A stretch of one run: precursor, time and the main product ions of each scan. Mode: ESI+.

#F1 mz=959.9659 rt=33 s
strong (>30%): 957.992
medium (5-30%): 228.906 251.128 275.759 292.962 318.920 342.920 391.963 412.772 542.966 555.740 571.103 607.694 611.752 635.401 675.880 678.947 705.961 713.944 764.828 791.686 800.084 851.479 915.989 921.999 949.998 957.429 959.961

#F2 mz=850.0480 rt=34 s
strong (>30%): 807.998
medium (5-30%): 155.980 166.956 175.991 212.915 227.926 229.921 235.980 245.939 247.930 248.922 249.904 299.927 317.936 319.935 340.922 359.950 543.970 675.991 809.008 850.036
weak (<5%): 164.959 243.939 256.971 523.950

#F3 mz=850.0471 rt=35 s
strong (>30%): 808.001
medium (5-30%): 227.925 228.908 245.936 246.917 299.928 359.951 563.956 583.967 675.968 694.000 808.998 850.040
weak (<5%): 162.964 205.919 248.915 319.925 339.932 543.958 655.980 810.003

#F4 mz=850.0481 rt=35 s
strong (>30%): 808.004
medium (5-30%): 215.967 227.925 236.959 248.914 675.979 809.005 810.010 850.047
weak (<5%): 245.938 543.956

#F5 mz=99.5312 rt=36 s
strong (>30%): 81.069 87.005 88.024 97.026
medium (5-30%): 80.940 81.940

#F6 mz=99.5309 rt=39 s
strong (>30%): 80.994 87.004 88.025 97.026
medium (5-30%): 79.016 82.997 83.047 87.989 89.002 96.008 98.017

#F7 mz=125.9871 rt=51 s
strong (>30%): 84.960
medium (5-30%): 111.023 125.986
weak (<5%): 97.008

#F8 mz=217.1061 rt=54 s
strong (>30%): 141.091 165.095 177.982 217.108
medium (5-30%): 78.048 90.945 97.067 98.976 101.064 111.080 113.061 115.043 121.103 123.118 124.083 125.985 128.949 134.913 144.086 146.966 155.085 157.962 159.969 161.021 173.000 175.022 175.110 181.134 182.134 183.105 185.085 191.047 193.101 199.148 200.131 201.142

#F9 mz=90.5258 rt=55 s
strong (>30%): 79.017 88.024
medium (5-30%): 87.005

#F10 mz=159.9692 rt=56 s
strong (>30%): 97.970 99.080 101.061 115.981 118.940 123.081 128.949 131.973 135.945 141.091 141.961 159.971
medium (5-30%): 84.959 85.031 97.064 97.991 101.969 112.121 112.993 113.969 115.076 126.965 132.042 132.972 133.989 135.914 137.011 142.083 142.960 143.032 143.073 143.098 143.998 145.997 146.961 149.982

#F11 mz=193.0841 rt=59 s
strong (>30%): 87.046 117.096 135.047 170.974 193.084
medium (5-30%): 84.960 95.088 97.065 99.046 106.073 111.933 118.036 119.052 123.041 123.118 125.134 128.014 130.961 137.093 140.041 146.007 147.025 151.114 152.119 152.963 157.088 158.099 162.043 164.045 169.975 175.026 175.093 176.971 181.059 184.950 187.147

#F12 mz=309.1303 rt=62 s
strong (>30%): 309.133
medium (5-30%): 80.945 83.087 85.025 87.100 88.965 89.965 118.993 120.991 121.067 123.078 123.119 127.111 133.103 137.059 138.011 139.116 157.107 162.041 167.016 190.877 205.103 205.988 208.007 214.893 223.116 239.115 248.107 251.089 251.123 263.914 266.145 275.162 293.180 307.153 307.194

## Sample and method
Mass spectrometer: maXis
Method: maXis
Run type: blank
Study: UCSF E lenta cultures of 30 isolates
Keywords: culture
